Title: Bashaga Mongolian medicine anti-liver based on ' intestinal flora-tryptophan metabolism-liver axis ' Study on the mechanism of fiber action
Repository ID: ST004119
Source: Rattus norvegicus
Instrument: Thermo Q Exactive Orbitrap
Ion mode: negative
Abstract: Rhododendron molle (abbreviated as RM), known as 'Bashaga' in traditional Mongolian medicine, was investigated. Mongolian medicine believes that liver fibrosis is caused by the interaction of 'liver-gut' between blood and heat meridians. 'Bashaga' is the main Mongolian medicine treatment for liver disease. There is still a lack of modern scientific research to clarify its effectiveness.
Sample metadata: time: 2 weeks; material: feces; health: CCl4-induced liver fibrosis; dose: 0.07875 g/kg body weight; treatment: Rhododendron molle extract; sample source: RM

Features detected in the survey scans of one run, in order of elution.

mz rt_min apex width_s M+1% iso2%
361.2598 7.98 7.9e4 13 - -
581.3319 7.98 5.4e4 9 - -
535.3104 7.98 4.9e4 22 - -
422.0899 7.98 4.3e4 17 - -
242.8872 7.98 3.7e4 22 - -
566.3460 8.02 2.8e5 9 34 -
517.3147 8.02 1.9e5 11 - -
548.3413 8.02 1.2e5 9 - -
549.2522 8.02 1.0e5 9 - -
209.8332 8.02 6.4e4 74 - -
303.1998 8.02 5.2e4 13 - -
596.1894 8.02 3.3e4 9 - -
159.8591 8.02 3.1e4 26 - -
429.2970 8.06 5.4e5 11 26 -
163.8459 8.06 6.3e4 61 - -
527.3041 8.06 4.1e4 11 - -
192.9580 8.06 3.9e4 48 - -
501.3220 8.09 4.3e5 9 36 -
616.1576 8.09 4.0e5 7 - -
618.1543 8.09 3.4e5 7 - -
601.2468 8.09 2.7e5 7 - -
540.2965 8.09 1.3e5 20 - -
343.2489 8.09 1.3e5 20 - -
201.8013 8.09 1.3e5 89 - -
591.2910 8.09 1.2e5 11 - -
585.2741 8.09 1.2e5 7 - -
540.3536 8.09 9.5e4 33 43 -
551.3010 8.09 8.2e4 15 - -
669.2339 8.09 7.4e4 7 - -
603.2471 8.09 6.6e4 13 - -
193.8148 8.09 6.1e4 76 - -
593.3153 8.09 6.0e4 11 - -
435.3117 8.09 5.5e4 22 - -
608.2807 8.09 5.4e4 7 - -
618.2362 8.09 5.4e4 9 - -
609.2137 8.09 5.1e4 17 - -
605.2763 8.09 5.0e4 11 - -
405.3008 8.13 5.6e5 9 23 -
489.3221 8.13 1.9e5 11 46 -
224.8264 8.13 1.4e5 78 - -
725.3969 8.13 1.1e5 7 - -
451.3068 8.13 7.5e4 20 - -
441.1926 8.13 5.4e4 20 - -
176.8360 8.13 5.3e4 59 - -
411.8807 8.13 3.3e4 13 - -
163.9125 8.13 2.6e4 35 - -
255.8220 8.16 2.2e5 85 - -
463.3430 8.16 2.2e5 33 - -
205.8390 8.16 1.9e5 78 - -
221.1541 8.16 1.9e5 7 - -
353.2697 8.16 1.3e5 20 - -
513.2901 8.16 1.0e5 13 - -
157.8619 8.16 6.9e4 44 - -
370.2960 8.16 6.6e4 9 - -
639.3954 8.16 5.2e4 9 - -
234.8554 8.16 5.0e4 30 - -
521.3302 8.16 3.9e4 26 - -
384.1612 8.16 3.6e4 9 - -
481.2980 8.16 3.3e4 17 - -
335.2592 8.20 3.3e5 9 - -
369.1374 8.20 1.9e5 6 - -
525.3243 8.20 1.6e5 17 - -
396.3117 8.20 1.4e5 11 - -
493.3535 8.20 1.3e5 17 40 -
447.3481 8.20 1.2e5 15 - -
683.3849 8.20 1.0e5 9 - -
655.3458 8.20 8.2e4 22 - -
163.8964 8.20 7.1e4 22 - -
235.9257 8.20 6.6e4 59 - -
584.1928 8.20 5.3e4 11 - -
249.9968 8.20 3.2e4 76 - -
353.2004 8.20 2.8e4 15 - -
243.1962 8.24 4.7e5 13 - -
461.3273 8.24 2.9e5 13 34 -
269.2123 8.24 1.4e5 9 - -
623.4525 8.24 1.4e5 73 51 -
489.3584 8.24 1.3e5 20 35 -
582.1969 8.24 9.9e4 11 - -
341.2154 8.24 8.8e4 9 - -
577.2754 8.24 7.2e4 28 - -
515.3043 8.24 5.6e4 15 - -
319.2276 8.24 5.2e4 9 - -
371.1528 8.24 4.8e4 15 - -
275.9059 8.24 4.3e4 54 - -
384.3565 8.24 3.4e4 24 - -
116.9228 8.24 3.3e4 33 - -
698.9099 8.27 3.5e5 43 15 -
445.3321 8.27 2.4e5 11 30 -
361.2386 8.27 2.0e5 9 - -
385.2366 8.27 1.8e5 11 - -
503.3377 8.27 1.8e5 11 - -
321.2104 8.27 1.7e5 43 - -
466.2935 8.27 1.6e5 11 - -
337.2384 8.27 1.6e5 13 - -
606.1923 8.27 1.4e5 9 - -
506.3584 8.27 1.4e5 11 - -
431.2415 8.27 1.2e5 9 - -
568.2174 8.27 1.2e5 9 - -
485.2912 8.27 8.2e4 13 - -
293.2487 8.27 7.4e4 15 - -
258.9157 8.27 5.8e4 96 - -
225.1492 8.27 4.6e4 15 - -
407.1876 8.27 4.3e4 19 - -
492.1089 8.27 4.3e4 35 - -
366.9401 8.27 3.6e4 13 - -
477.3050 8.27 3.3e4 50 - -
373.2382 8.31 5.4e5 7 - -
417.3008 8.31 2.8e5 9 38 -
399.2539 8.31 2.3e5 7 - -
606.1709 8.31 2.0e5 9 - -
561.3272 8.31 1.8e5 7 - -
427.2013 8.31 1.4e5 22 - -
583.3359 8.31 1.4e5 9 - -
431.3160 8.31 1.4e5 15 37 -
437.3117 8.31 1.3e5 9 - -
216.8803 8.31 1.2e5 28 - -
612.2066 8.31 1.1e5 9 - -
541.2620 8.31 1.0e5 11 - -
479.1544 8.31 9.5e4 20 - -
724.9093 8.31 9.4e4 37 - -
218.8760 8.31 8.9e4 61 - -
167.8358 8.31 8.7e4 13 - -
492.3421 8.31 8.2e4 70 - -
421.2957 8.31 7.8e4 9 - -
169.8330 8.31 7.7e4 17 - -
465.3212 8.31 6.3e4 17 - -
596.3931 8.31 6.0e4 13 - -
213.8825 8.31 6.0e4 83 - -
405.2643 8.31 5.7e4 13 - -
377.2703 8.31 5.7e4 15 - -
506.3246 8.31 5.1e4 9 - -
494.1061 8.31 4.0e4 39 - -
186.8633 8.31 3.8e4 11 - -
182.8958 8.31 3.6e4 33 - -
245.8945 8.35 4.6e5 85 - -
576.3328 8.35 4.4e5 9 - -
293.2122 8.35 2.1e5 20 - -
247.1701 8.35 2.0e5 7 - -
410.3274 8.35 1.7e5 11 - -
265.2171 8.35 1.3e5 17 - -
532.9252 8.35 7.6e4 43 - -
493.3002 8.35 7.6e4 20 - -
655.4785 8.35 7.2e4 33 - -
614.2043 8.35 5.6e4 9 - -
192.9581 8.35 3.9e4 20 - -
479.3200 8.35 3.8e4 35 - -
347.2591 8.38 2.2e5 7 - -
419.2802 8.38 2.2e5 11 31 -
521.3478 8.38 1.2e5 15 - -
700.9072 8.38 1.1e5 43 - -
526.3516 8.38 9.9e4 9 - -
443.3160 8.38 9.7e4 28 - -
469.2581 8.38 6.9e4 20 - -
529.3191 8.38 4.5e4 11 - -
841.2732 8.38 3.0e4 20 - -
132.8666 8.42 4.6e5 9 - -
471.3479 8.42 4.4e5 9 36 -
511.3050 8.42 2.6e5 33 35 -
495.3150 8.42 1.4e5 11 - -
464.3462 8.42 7.9e4 28 - -
619.4212 8.42 7.3e4 33 - -
521.2918 8.42 7.2e4 22 - -
551.3952 8.42 6.9e4 54 - -
161.8489 8.42 5.4e4 30 - -
476.3457 8.42 4.3e4 20 - -
389.9215 8.42 3.7e4 37 - -
194.9235 8.42 3.5e4 24 - -
466.2931 8.45 3.3e5 9 20 -
335.2202 8.45 2.9e5 6 - -
616.1580 8.45 2.0e5 9 - -
618.1550 8.45 1.7e5 13 - -
501.3215 8.45 1.4e5 15 27 -
331.2311 8.45 1.4e5 6 - -
593.3151 8.45 1.3e5 15 - -
457.2959 8.45 8.6e4 9 - -
413.1633 8.45 7.8e4 6 - -
455.2413 8.45 6.9e4 15 - -
396.1604 8.45 6.8e4 20 - -
420.1129 8.45 6.8e4 19 - -
481.1501 8.45 4.1e4 20 - -
129.0181 8.45 3.9e4 15 - -
429.3007 8.49 2.6e5 13 - -
536.1315 8.49 2.1e5 9 28 88
433.2180 8.49 1.8e5 13 22 -
475.2152 8.49 1.8e5 9 - -
439.2852 8.49 1.6e5 11 - -
255.1963 8.49 1.5e5 9 - -
155.8645 8.49 1.3e5 87 - -
343.2293 8.49 1.2e5 15 - -
381.2050 8.49 1.1e5 11 - -
440.1503 8.49 9.5e4 13 - -
329.2153 8.49 9.3e4 17 - -
504.2183 8.49 8.5e4 11 - -
333.2203 8.49 7.5e4 13 - -
414.1583 8.49 7.2e4 20 - -
434.1336 8.49 6.0e4 15 - -
352.1710 8.49 4.4e4 15 - -
146.0236 8.49 3.9e4 91 - -
458.0850 8.53 5.3e5 13 23 91
380.1660 8.53 4.9e5 24 27 -
